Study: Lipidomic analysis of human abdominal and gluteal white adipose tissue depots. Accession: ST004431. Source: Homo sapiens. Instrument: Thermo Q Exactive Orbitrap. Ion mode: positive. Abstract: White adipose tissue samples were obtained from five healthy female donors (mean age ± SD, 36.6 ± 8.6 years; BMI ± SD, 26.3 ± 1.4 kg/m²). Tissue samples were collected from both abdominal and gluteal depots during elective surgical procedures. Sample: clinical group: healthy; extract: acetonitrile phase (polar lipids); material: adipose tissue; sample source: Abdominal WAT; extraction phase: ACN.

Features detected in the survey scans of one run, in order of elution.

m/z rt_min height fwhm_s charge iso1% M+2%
399.3950 3.25 3.1e6 8 1 25 -
380.3375 3.25 1.8e6 11 1 22 -
399.1787 3.25 9.1e5 78 - - -
363.3108 3.25 7.9e5 11 1 20 -
383.2046 3.30 6.2e6 99 1 20 4
376.3189 3.30 4.0e6 11 1 24 -
529.4000 3.34 3.4e7 11 1 29 5
526.4321 3.34 4.4e6 16 1 28 5
406.2807 3.34 3.5e6 264 - - -
528.3940 3.34 2.2e6 11 - - -
551.3820 3.34 1.3e6 11 1 28 -
482.4054 3.39 7.4e6 16 1 30 5
717.4092 3.39 6.0e6 8 1 49 -
352.3210 3.39 3.1e6 11 1 23 -
522.3561 3.39 2.7e6 13 1 30 6
733.3821 3.39 2.4e6 11 1 49 -
374.3031 3.39 9.6e5 13 - - -
319.2844 3.39 9.5e5 8 - - -
336.3107 3.39 9.1e5 11 - - -
376.2695 3.39 7.8e5 13 - - -
397.3790 3.39 6.7e5 13 - - -
714.4694 3.43 1.4e9 8 1 45 11
712.4542 3.43 2.4e7 11 1 47 -
473.1921 3.43 1.9e7 8 1 24 5
307.1288 3.43 1.5e7 8 1 16 -
529.2547 3.43 8.5e6 8 1 26 -
585.3171 3.43 6.7e6 8 1 34 -
259.1690 3.43 3.3e6 11 1 13 -
740.4826 3.43 2.9e6 11 1 52 -
378.2493 3.43 1.7e6 238 - - -
715.5559 3.43 1.5e6 8 1 33 -
742.5681 3.43 1.0e6 11 - - -
325.1393 3.43 1.0e6 8 - - -
741.4029 3.43 1.0e6 8 1 57 -
363.1907 3.43 9.7e5 8 - - -
787.4109 3.43 8.1e5 8 - - -
777.3849 3.43 6.6e5 8 - - -
719.4234 3.48 1.5e8 11 1 46 12
742.4993 3.48 1.4e8 11 1 48 13
735.3971 3.48 6.2e7 13 1 45 15
